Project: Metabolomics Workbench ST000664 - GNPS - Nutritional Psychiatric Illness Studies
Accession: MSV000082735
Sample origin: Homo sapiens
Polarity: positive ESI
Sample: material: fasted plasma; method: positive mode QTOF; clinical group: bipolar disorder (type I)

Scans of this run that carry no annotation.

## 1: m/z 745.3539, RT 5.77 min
116.9696 -- 16.1
184.0746 -- 100.0
195.0360 -- 97.7
551.4036 -- 10.0
573.5069 -- 3.4
606.0665 -- 7.0
693.4381 -- 3.7
745.3538 -- 92.0

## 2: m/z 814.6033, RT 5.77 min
184.0736 -- 13.9
756.5511 -- 100.0
814.6007 -- 19.6

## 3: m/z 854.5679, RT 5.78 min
184.0735 -- 12.4
577.5179 -- 38.7
794.5020 -- 1.6
837.5430 -- 5.2
851.8206 -- 0.8
854.5635 -- 100.0

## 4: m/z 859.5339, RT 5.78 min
184.0729 -- 10.9
185.0757 -- 2.3
283.0215 -- 14.5
577.5357 -- 3.8
599.4865 -- 3.8
625.5013 -- 4.1
665.3768 -- 2.4
665.5085 -- 6.0
665.5479 -- 2.2
755.5142 -- 2.5
755.5510 -- 3.0
756.5439 -- 2.5
758.5662 -- 3.4
760.5849 -- 7.6
762.5188 -- 2.5
778.5359 -- 8.2
799.4847 -- 2.6
800.5385 -- 2.1
801.5412 -- 5.7
801.5761 -- 18.9
801.6330 -- 5.2
859.5275 -- 100.0

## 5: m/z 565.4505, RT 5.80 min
59.0639 -- 2.8
116.9666 -- 3.1
195.0370 -- 27.7
268.9552 -- 3.6
310.9957 -- 5.2
329.0058 -- 11.6
353.0353 -- 3.9
371.0545 -- 100.0
429.3761 -- 2.7
468.2775 -- 2.3
489.3874 -- 7.9
505.4363 -- 3.0
565.4492 -- 9.4

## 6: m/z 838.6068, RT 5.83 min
184.0732 -- 12.9
780.5505 -- 100.0
838.6039 -- 15.9

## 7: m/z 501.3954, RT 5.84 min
115.0421 -- 16.3
117.0387 -- 56.3
341.2977 -- 94.5
427.3562 -- 7.8
483.3766 -- 25.0
483.3979 -- 100.0

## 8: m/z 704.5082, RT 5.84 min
86.0981 -- 2.6
125.0003 -- 5.8
184.0740 -- 100.0
185.0765 -- 39.6
686.5654 -- 10.5
702.3204 -- 6.9

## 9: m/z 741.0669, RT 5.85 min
146.9837 -- 5.6
162.9583 -- 4.2
184.0736 -- 53.6
542.4730 -- 5.0
542.4932 -- 25.8
573.4955 -- 8.3
595.4663 -- 8.5
595.4839 -- 5.6
666.4746 -- 20.1
666.4967 -- 16.7
682.4227 -- 5.1
682.4617 -- 35.1
703.5744 -- 59.6
704.5599 -- 11.0
719.4354 -- 5.2
719.4622 -- 20.9
719.4887 -- 4.7
725.5521 -- 100.0
725.5906 -- 19.8
726.5433 -- 18.2
726.5889 -- 3.1
739.1321 -- 6.3

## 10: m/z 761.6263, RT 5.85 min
184.0739 -- 31.4
703.5734 -- 100.0
761.6240 -- 13.8

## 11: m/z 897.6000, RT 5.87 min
184.0742 -- 20.3
703.5734 -- 100.0
897.6033 -- 18.3

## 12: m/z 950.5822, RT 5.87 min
184.0727 -- 10.2
756.5502 -- 100.0
950.5731 -- 27.7

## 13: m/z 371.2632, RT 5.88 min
86.0975 -- 4.0
116.9695 -- 6.5
118.9209 -- 3.6
118.9311 -- 3.6
136.9287 -- 7.0
162.9494 -- 22.9
180.9495 -- 2.2
184.0688 -- 3.0
195.0374 -- 5.3
222.0164 -- 2.1
240.0303 -- 2.6
264.2615 -- 11.9
264.2755 -- 3.5
266.1419 -- 2.7
274.2707 -- 2.7
354.2500 -- 2.1
354.3616 -- 7.3
362.2561 -- 27.8
362.2906 -- 2.1
362.7609 -- 4.2
364.1654 -- 2.1
371.2685 -- 100.0

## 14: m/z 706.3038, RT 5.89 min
125.0014 -- 3.2
184.0735 -- 100.0
185.0764 -- 44.7
186.0781 -- 31.0
187.0795 -- 4.6
688.5792 -- 5.0
704.3103 -- 2.6

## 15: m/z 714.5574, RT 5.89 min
184.0737 -- 40.1
542.4863 -- 24.8
573.4868 -- 7.7
666.4801 -- 42.6
667.4889 -- 5.0
685.5683 -- 2.7
703.5722 -- 100.0
704.5630 -- 4.9
714.5555 -- 22.4

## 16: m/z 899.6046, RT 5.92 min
184.0728 -- 19.7
185.0744 -- 4.4
703.5699 -- 6.8
704.5745 -- 27.3
705.5773 -- 100.0
782.5689 -- 2.2
899.6126 -- 26.3

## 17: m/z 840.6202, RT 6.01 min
184.0744 -- 12.7
782.5663 -- 100.0
840.6190 -- 14.7

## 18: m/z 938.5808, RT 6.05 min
184.0731 -- 10.5
744.5490 -- 100.0
938.5807 -- 33.3

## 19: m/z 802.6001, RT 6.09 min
184.0733 -- 21.3
619.4688 -- 17.5
743.4617 -- 20.2
744.5530 -- 100.0

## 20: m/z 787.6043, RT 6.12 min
124.9984 -- 1.7
184.0735 -- 32.7
185.0765 -- 2.3
478.3281 -- 3.9
550.3138 -- 1.2
551.3386 -- 2.0
646.5057 -- 2.2
646.5311 -- 1.5
668.5006 -- 3.9
708.4730 -- 3.2
709.4697 -- 1.8
727.5682 -- 22.2
728.4346 -- 1.3
728.4653 -- 1.4
728.5590 -- 1.6
729.5865 -- 58.8
766.5181 -- 1.8
770.5225 -- 1.4
770.5519 -- 2.4
787.6005 -- 100.0

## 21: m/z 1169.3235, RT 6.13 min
184.0701 -- 6.3
703.5576 -- 10.2
703.5856 -- 7.0
704.5962 -- 5.1
705.5765 -- 7.9
705.6165 -- 10.2
725.5401 -- 13.2
725.5693 -- 9.0
726.5490 -- 6.2
727.5715 -- 39.7
727.5973 -- 5.9
728.5467 -- 10.4
728.5743 -- 5.9
728.6333 -- 6.2
804.5551 -- 17.7
806.5732 -- 32.5
807.5729 -- 7.7
828.5092 -- 8.9
828.5507 -- 58.8
829.5458 -- 30.5
1065.5369 -- 5.0
1169.3373 -- 100.0

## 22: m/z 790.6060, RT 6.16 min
184.0736 -- 19.7
369.3509 -- 12.7
404.3904 -- 4.3
649.5129 -- 2.4
732.5524 -- 100.0

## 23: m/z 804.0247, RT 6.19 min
124.9981 -- 3.2
184.0729 -- 90.3
185.0750 -- 10.6
186.0771 -- 2.8
599.5158 -- 2.3
621.4844 -- 19.1
745.4709 -- 16.4
745.5498 -- 3.1
782.5696 -- 89.1
783.5733 -- 100.0
784.5734 -- 55.7

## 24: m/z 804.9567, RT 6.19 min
124.9986 -- 5.0
146.9832 -- 8.9
184.0727 -- 100.0
185.0769 -- 10.8
186.0776 -- 5.1
599.4946 -- 7.3
621.4877 -- 62.1
622.4812 -- 5.3
645.4835 -- 5.7
717.5900 -- 14.6
745.4735 -- 57.6
746.4771 -- 4.1
746.5564 -- 11.2
780.5345 -- 8.0
781.5555 -- 4.9
782.5704 -- 33.4
783.5397 -- 9.6
783.5811 -- 43.2
784.5778 -- 44.3
785.5834 -- 18.1
801.9803 -- 5.0
802.5279 -- 3.5

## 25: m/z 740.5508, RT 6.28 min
184.0727 -- 18.8
500.3178 -- 0.9
557.4986 -- 0.8
557.5195 -- 1.0
599.5031 -- 28.1
681.4817 -- 0.7
681.5065 -- 1.3
738.1837 -- 1.5
740.5549 -- 100.0

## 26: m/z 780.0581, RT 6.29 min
124.9996 -- 2.2
146.9814 -- 3.0
184.0731 -- 74.4
185.0754 -- 10.2
575.5005 -- 6.8
597.4864 -- 23.0
721.4773 -- 29.1
758.5639 -- 79.1
759.5724 -- 100.0
760.5739 -- 48.2
780.0503 -- 2.8

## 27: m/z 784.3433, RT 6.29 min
125.0000 -- 3.1
184.0736 -- 100.0
185.0763 -- 32.4
186.0775 -- 12.6
782.0640 -- 5.7

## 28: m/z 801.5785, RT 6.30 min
86.0978 -- 1.5
184.0737 -- 24.2
185.0748 -- 3.0
478.3210 -- 2.0
478.3460 -- 5.6
479.3417 -- 1.5
502.3312 -- 1.5
526.3185 -- 4.0
758.5819 -- 1.9
759.5569 -- 4.2
759.5843 -- 3.1
780.5403 -- 1.9
782.5516 -- 1.1
784.5535 -- 1.3
784.5713 -- 1.9
796.5134 -- 3.2
801.5740 -- 100.0

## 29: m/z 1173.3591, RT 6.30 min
184.0703 -- 22.0
597.4998 -- 10.5
721.4865 -- 9.2
758.5343 -- 9.8
758.5702 -- 100.0
759.5761 -- 38.7
760.5665 -- 12.5
780.5457 -- 83.1
780.5903 -- 9.4
781.5374 -- 19.9
781.5729 -- 12.9
782.5383 -- 24.5
782.5703 -- 58.8
796.6010 -- 8.7
804.5530 -- 19.3
805.5242 -- 13.9
806.5609 -- 28.6
808.5797 -- 22.3
809.5984 -- 10.5
828.5468 -- 8.8
830.5624 -- 66.7
1173.3608 -- 22.7

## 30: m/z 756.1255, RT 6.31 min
124.9986 -- 2.8
184.0721 -- 100.0
185.0727 -- 7.0
619.2411 -- 3.1
737.6099 -- 10.2

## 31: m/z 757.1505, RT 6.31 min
86.0963 -- 3.6
184.0726 -- 100.0
185.0749 -- 11.4
186.0741 -- 2.9
575.5044 -- 3.1
732.5667 -- 4.6
755.0950 -- 4.7
755.2017 -- 7.0
755.5256 -- 2.3

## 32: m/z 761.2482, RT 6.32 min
124.9997 -- 4.1
184.0731 -- 100.0
185.0761 -- 42.5
186.0773 -- 27.9
187.0807 -- 3.4
759.1368 -- 4.0

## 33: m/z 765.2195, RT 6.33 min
579.5345 -- 5.5
580.5320 -- 28.0
623.5015 -- 17.9
624.5049 -- 100.0

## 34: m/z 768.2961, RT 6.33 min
184.0734 -- 36.4
185.0753 -- 7.1
579.5330 -- 100.0
751.5446 -- 8.0
758.5688 -- 38.2
759.5713 -- 69.6
760.5745 -- 42.8
761.5727 -- 4.1

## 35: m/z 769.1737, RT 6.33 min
184.0730 -- 24.0
185.0769 -- 3.5
575.5055 -- 2.5
579.5303 -- 55.2
580.5366 -- 100.0
597.4809 -- 6.1
721.4789 -- 6.4
752.5474 -- 6.6
758.5679 -- 57.6
759.5682 -- 29.4
760.5732 -- 37.1
761.5744 -- 26.4
762.5739 -- 7.1

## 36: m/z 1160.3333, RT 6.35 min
184.0720 -- 7.4
597.4733 -- 6.0
621.4944 -- 2.6
721.4765 -- 5.5
721.5037 -- 4.5
722.4726 -- 2.4
745.4980 -- 2.4
758.5642 -- 76.8
759.5256 -- 2.3
759.5765 -- 11.9
760.5880 -- 3.9
770.5654 -- 3.5
780.5477 -- 100.0
781.5512 -- 34.1
782.5597 -- 35.4
796.5645 -- 2.7
804.5468 -- 38.0
805.5535 -- 4.0
1160.3301 -- 61.0

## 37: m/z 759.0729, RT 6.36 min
86.0980 -- 4.9
125.0005 -- 10.4
166.0629 -- 2.1
184.0736 -- 100.0
184.8503 -- 2.4
184.9635 -- 5.5
185.0759 -- 12.8
496.3389 -- 3.4
756.1337 -- 5.5
757.1346 -- 3.8

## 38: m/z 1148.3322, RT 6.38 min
184.0739 -- 8.4
597.4862 -- 2.5
720.5525 -- 2.3
721.4732 -- 12.4
746.5707 -- 7.3
758.5664 -- 100.0
759.5698 -- 19.5
760.5795 -- 2.5
780.5480 -- 97.2
781.5444 -- 9.7
784.5803 -- 3.1
785.6130 -- 2.8
808.5825 -- 2.0
954.5891 -- 2.9
1148.3370 -- 20.0

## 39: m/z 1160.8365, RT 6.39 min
184.0734 -- 19.8
721.4701 -- 9.9
742.5835 -- 7.8
743.5787 -- 6.7
744.5699 -- 6.8
746.5763 -- 13.3
747.5355 -- 6.8
758.5669 -- 99.2
759.5721 -- 33.3
769.5935 -- 5.9
780.5538 -- 100.0
781.5552 -- 37.0
782.5632 -- 18.6
782.5997 -- 5.9
783.5599 -- 10.3
784.5820 -- 41.2
785.5842 -- 10.4
786.5649 -- 5.1
804.5515 -- 17.3
805.5579 -- 7.3
806.5656 -- 33.4
1160.8311 -- 43.5

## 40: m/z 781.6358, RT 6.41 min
146.9829 -- 6.4
184.0735 -- 100.0
185.0757 -- 8.2
576.5114 -- 11.3
597.4844 -- 7.6
598.4850 -- 49.3
721.4622 -- 4.5
722.4795 -- 69.6
758.5747 -- 22.2
759.5704 -- 48.7
760.5732 -- 40.1
761.5710 -- 14.6

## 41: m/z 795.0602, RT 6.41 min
124.9989 -- 2.9
184.0726 -- 78.0
185.0771 -- 13.0
186.0763 -- 5.5
623.4976 -- 10.2
653.5456 -- 3.1
747.4905 -- 9.0
758.5623 -- 19.1
759.5428 -- 5.0
759.5683 -- 7.7
780.5503 -- 28.5
781.5272 -- 7.6
781.5540 -- 10.8
781.5804 -- 5.0
782.5614 -- 10.0
783.5728 -- 11.7
784.5817 -- 95.1
785.5856 -- 96.1
786.5897 -- 100.0
787.5945 -- 62.4
788.5865 -- 16.8
795.0572 -- 11.2

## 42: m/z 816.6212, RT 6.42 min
184.0736 -- 16.4
758.5667 -- 100.0

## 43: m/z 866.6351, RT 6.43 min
184.0734 -- 11.2
808.5819 -- 100.0
866.6311 -- 20.2

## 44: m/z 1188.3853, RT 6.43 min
184.0736 -- 10.3
747.5021 -- 2.6
758.5593 -- 4.7
759.5647 -- 2.0
784.5794 -- 100.0
785.5861 -- 26.9
786.5883 -- 7.6
806.5650 -- 26.6
807.5681 -- 26.6
808.5759 -- 54.2
809.5856 -- 8.0
834.5870 -- 2.2

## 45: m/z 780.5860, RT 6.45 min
146.9822 -- 4.0
184.0738 -- 75.3
185.0760 -- 3.4
575.5037 -- 8.4
597.4810 -- 34.1
721.4760 -- 44.2
758.5674 -- 100.0
759.5717 -- 86.2
760.5671 -- 4.6
778.0461 -- 3.3

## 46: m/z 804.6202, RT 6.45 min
184.0733 -- 36.7
504.3531 -- 2.3
621.4905 -- 5.3
745.4748 -- 4.2
746.5668 -- 100.0
784.5792 -- 40.6
785.5858 -- 5.8

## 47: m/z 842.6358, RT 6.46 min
184.0741 -- 13.0
784.5824 -- 100.0
842.6343 -- 15.0

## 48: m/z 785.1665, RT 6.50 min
86.0982 -- 4.2
125.0009 -- 9.4
184.0737 -- 100.0
184.8503 -- 2.2
184.9638 -- 5.2
185.0760 -- 18.0
496.3370 -- 2.3
782.0686 -- 3.7
783.0685 -- 7.9

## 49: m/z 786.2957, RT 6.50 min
86.0981 -- 2.6
125.0006 -- 6.4
184.0740 -- 100.0
185.0767 -- 43.6
186.0783 -- 17.4
784.0654 -- 10.1

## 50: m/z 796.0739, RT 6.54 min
124.9995 -- 2.2
184.0733 -- 100.0
579.5353 -- 8.2
580.5363 -- 5.4
623.4981 -- 7.0
624.5067 -- 4.4
747.4914 -- 8.5
748.4920 -- 6.0
766.5742 -- 4.4
784.5833 -- 49.1
785.5841 -- 45.1
786.5959 -- 2.6
790.5751 -- 2.2
796.0722 -- 8.2

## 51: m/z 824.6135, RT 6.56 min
184.0733 -- 20.2
766.5734 -- 100.0
824.6137 -- 56.1

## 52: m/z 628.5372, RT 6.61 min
281.2470 -- 4.8
313.2723 -- 20.5
341.3012 -- 3.3
355.2844 -- 13.4
593.5129 -- 100.0
611.5198 -- 7.5
611.5542 -- 3.4
628.5400 -- 16.6

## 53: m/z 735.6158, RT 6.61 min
86.0979 -- 2.0
125.0002 -- 5.0
184.0738 -- 100.0
185.0765 -- 34.6
733.2166 -- 9.5

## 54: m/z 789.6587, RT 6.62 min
184.0730 -- 39.4
604.5377 -- 3.2
606.4906 -- 4.2
730.4836 -- 21.8
731.6029 -- 100.0
771.6496 -- 2.7
772.5806 -- 8.8
784.5843 -- 8.6
787.0690 -- 2.4

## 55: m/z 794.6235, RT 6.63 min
146.9818 -- 5.8
184.0736 -- 100.0
185.0770 -- 22.0
186.0781 -- 7.8
589.5182 -- 13.1
611.4977 -- 54.5
653.5379 -- 10.0
735.4910 -- 65.5
735.5734 -- 10.8
736.5717 -- 96.0
792.0450 -- 5.7

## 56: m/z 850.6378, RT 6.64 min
184.0735 -- 15.6
792.5877 -- 100.0
850.6316 -- 42.2

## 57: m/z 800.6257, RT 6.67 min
184.0736 -- 24.1
742.5735 -- 100.0
772.5831 -- 2.8
773.5831 -- 2.5

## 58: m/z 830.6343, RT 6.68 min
184.0731 -- 14.0
772.5832 -- 100.0
830.6344 -- 23.0

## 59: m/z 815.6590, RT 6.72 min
184.0739 -- 24.6
185.0745 -- 1.3
186.0796 -- 0.7
629.5518 -- 1.0
630.5610 -- 4.1
632.5099 -- 1.0
756.5015 -- 3.1
757.6188 -- 16.3
757.6824 -- 0.7
760.5672 -- 0.5
797.6503 -- 2.1
810.5861 -- 0.6
813.0289 -- 0.6
815.6512 -- 100.0

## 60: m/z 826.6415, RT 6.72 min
184.0735 -- 16.3
766.5923 -- 2.4
768.5867 -- 100.0
826.6331 -- 32.5

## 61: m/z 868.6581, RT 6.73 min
184.0730 -- 10.7
810.5967 -- 100.0
868.6459 -- 19.0

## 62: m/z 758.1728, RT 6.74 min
125.0003 -- 2.4
184.0741 -- 100.0
185.0776 -- 6.8
756.1661 -- 2.5

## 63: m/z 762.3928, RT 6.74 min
86.0983 -- 2.7
125.0006 -- 6.3
184.0739 -- 100.0
185.0765 -- 48.3
186.0782 -- 23.5
760.1444 -- 12.4
